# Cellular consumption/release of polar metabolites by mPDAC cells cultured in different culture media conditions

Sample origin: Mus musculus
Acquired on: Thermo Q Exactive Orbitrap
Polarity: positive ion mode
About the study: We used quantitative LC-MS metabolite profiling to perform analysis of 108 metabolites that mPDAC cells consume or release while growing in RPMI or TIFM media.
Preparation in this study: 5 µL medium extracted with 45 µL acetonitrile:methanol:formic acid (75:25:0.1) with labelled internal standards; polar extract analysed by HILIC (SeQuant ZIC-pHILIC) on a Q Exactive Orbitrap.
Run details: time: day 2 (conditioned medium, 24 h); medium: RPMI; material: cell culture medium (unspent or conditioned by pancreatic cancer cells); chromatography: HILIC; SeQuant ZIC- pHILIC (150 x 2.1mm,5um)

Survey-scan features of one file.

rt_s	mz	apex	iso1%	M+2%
701	317.146	6.7e4	-	-
701	175.144	6.5e4	-	-
701	255.131	6.2e4	-	-
701	261.050	6.1e4	-	-
701	213.094	6.1e4	-	-
701	202.108	5.6e4	-	-
701	341.919	5.5e4	-	-
701	301.951	5.5e4	-	-
701	330.203	5.4e4	-	-
701	84.543	5.3e4	-	-
701	256.783	5.3e4	-	-
701	188.471	5.1e4	-	-
701	168.775	5.0e4	-	-
701	85.051	4.8e4	-	-
701	171.138	4.7e4	-	-
701	147.081	4.7e4	-	-
702	84.292	4.9e5	-	-
702	457.132	2.5e5	-	-
702	262.908	1.7e5	-	-
702	183.975	1.3e5	-	-
702	597.101	1.1e5	-	-
702	187.120	1.0e5	-	-
702	70.064	9.2e4	-	-
702	553.883	8.3e4	-	-
702	70.066	8.2e4	-	-
702	141.079	7.9e4	-	-
702	353.167	7.8e4	-	-
702	349.213	7.6e4	-	-
702	159.597	7.4e4	-	-
702	245.150	6.7e4	-	-
702	362.173	6.1e4	-	-
702	753.788	5.6e4	-	-
702	189.149	5.5e4	-	-
702	98.815	5.4e4	-	-
702	92.482	5.4e4	-	-
702	340.885	5.4e4	-	-
702	133.073	5.2e4	-	-
702	463.930	5.1e4	-	-
702	250.890	5.1e4	-	-
702	115.979	4.9e4	-	-
702	197.556	4.8e4	-	-
702	256.176	4.8e4	-	-
702	798.703	4.8e4	-	-
702	162.562	4.7e4	-	-
704	519.124	4.2e5	25	-
704	415.150	1.9e5	-	-
704	202.125	9.6e4	-	-
704	260.114	8.6e4	-	-
704	276.145	6.9e4	-	-
704	138.040	6.1e4	-	-
704	167.044	5.5e4	-	-
704	74.220	5.3e4	-	-
704	167.101	5.0e4	-	-
704	239.149	5.0e4	-	-
705	518.128	1.7e5	-	-
705	198.113	1.2e5	-	-
705	337.225	1.0e5	-	-
705	599.140	6.9e4	-	-
705	257.162	6.8e4	-	-
705	261.042	5.2e4	-	-
705	74.217	5.1e4	-	-
705	315.159	4.9e4	-	-
705	320.608	4.9e4	-	-
706	340.180	2.5e5	-	-
706	335.157	2.2e5	-	-
706	638.151	1.1e5	-	-
706	337.083	6.8e4	-	-
706	384.581	5.3e4	-	-
707	337.114	1.4e5	-	-
707	159.537	1.3e5	-	-
707	183.171	9.3e4	-	-
707	424.008	5.1e4	-	-
708	337.236	1.3e5	-	-
708	291.131	7.5e4	-	-
708	365.167	5.8e4	-	-
708	200.103	5.4e4	-	-
710	138.059	2.2e5	-	-
710	301.164	1.9e5	-	-
710	204.124	5.4e4	-	-
711	234.128	1.2e5	-	-
711	138.055	1.1e5	-	-
711	120.012	5.2e4	-	-
711	182.082	4.9e4	-	-
712	300.109	2.9e5	-	-
712	331.155	7.2e4	-	-
712	638.164	6.6e4	-	-
712	380.895	6.5e4	-	-
713	404.866	6.2e4	-	-
714	608.239	9.8e4	-	-
714	212.106	6.7e4	-	-
716	482.844	5.3e4	-	-
718	427.096	5.7e5	15	9
718	449.078	1.3e5	-	-
718	78.046	4.8e4	-	-
719	211.178	3.6e5	-	-
719	142.948	2.9e5	-	-
719	162.113	5.5e4	-	-
720	212.085	7.2e4	-	-
720	388.159	5.6e4	-	-
722	137.083	6.2e4	-	-
723	216.688	2.5e5	-	-
723	157.081	2.0e5	-	-
723	287.137	1.4e5	-	-
723	277.104	6.3e4	-	-
724	370.074	1.1e5	-	-
725	300.180	1.4e5	-	-
725	295.094	1.0e5	31	-
725	159.542	5.4e4	-	-
726	442.148	3.8e5	24	-
728	202.125	1.1e5	-	-
728	220.926	1.1e5	-	-
728	90.055	8.4e4	-	-
728	103.087	5.7e4	-	-
728	130.061	4.8e4	-	-
729	242.908	4.9e4	-	-
730	304.162	4.2e5	12	-
730	86.060	2.1e5	-	-
730	424.092	5.0e4	-	-
731	315.199	2.6e5	-	-
731	464.130	1.0e5	-	-
731	212.105	7.5e4	-	-
731	402.877	6.1e4	-	-
733	164.930	1.9e5	-	-
733	342.203	5.2e4	-	-
734	225.124	6.8e4	-	-
734	131.082	4.8e4	-	-
735	300.133	1.9e5	-	-
735	400.888	7.2e4	-	-
735	212.106	6.7e4	-	-
735	212.087	6.0e4	-	-
736	212.085	7.6e4	-	-
736	104.067	6.7e4	-	-
737	499.226	2.1e5	25	-
737	322.911	5.9e4	-	-
737	140.144	5.7e4	-	-
737	331.148	5.0e4	-	-
737	360.324	4.8e4	-	-
740	318.143	6.9e4	-	-
740	186.113	4.7e4	-	-
741	158.174	2.4e5	-	-
741	273.145	8.7e4	-	-
742	291.156	1.4e5	-	-
742	195.117	6.8e4	-	-
743	405.200	4.9e4	-	-
745	302.148	9.5e4	-	-
747	377.146	4.4e5	-	-
747	164.129	4.2e5	-	-
747	287.137	3.1e5	-	-
747	372.191	1.5e5	-	-
747	632.224	1.3e5	-	-
747	655.209	1.2e5	-	-
748	317.117	1.1e5	-	-
751	249.156	1.2e5	-	-
756	261.122	4.8e5	11	-
756	316.189	6.6e4	-	-
757	272.118	1.7e5	-	-
759	318.125	5.1e4	-	-
763	138.059	1.2e5	-	-
763	382.838	5.0e4	-	-
764	136.043	2.8e5	-	-
764	262.889	2.0e5	-	-
765	142.939	2.7e5	-	-
765	189.160	2.5e5	-	-
765	183.966	2.1e5	-	-
765	257.933	1.3e5	-	-
765	252.978	7.9e4	-	-
765	137.984	7.7e4	-	-
765	212.107	7.0e4	-	-
765	303.915	4.7e4	-	-
766	198.190	5.3e5	-	-
766	164.921	1.9e5	-	-
766	210.061	8.6e4	-	-
768	134.101	6.2e5	-	-
768	215.017	6.1e5	5	-
768	221.037	2.7e5	-	-
768	256.043	9.0e4	-	-
768	205.948	5.2e4	-	-
770	70.065	3.1e5	-	-
770	236.056	5.6e4	-	-
771	133.081	1.5e5	-	-
772	133.090	2.1e5	-	-
772	212.087	1.1e5	-	-
772	253.047	7.1e4	-	-
772	136.097	6.7e4	-	-
772	318.301	5.7e4	-	-
772	169.098	4.9e4	-	-
774	135.102	3.4e5	-	-
774	133.106	1.9e5	-	-
774	199.181	1.7e5	-	-
774	246.243	1.0e5	-	-
774	133.073	9.0e4	-	-
774	242.159	7.8e4	-	-
774	238.200	7.8e4	-	-
774	252.145	7.1e4	-	-
774	210.113	6.2e4	-	-
774	210.088	5.4e4	-	-
774	297.057	5.4e4	-	-
774	350.418	5.0e4	-	-
774	275.029	5.0e4	-	-
774	228.233	5.0e4	-	-
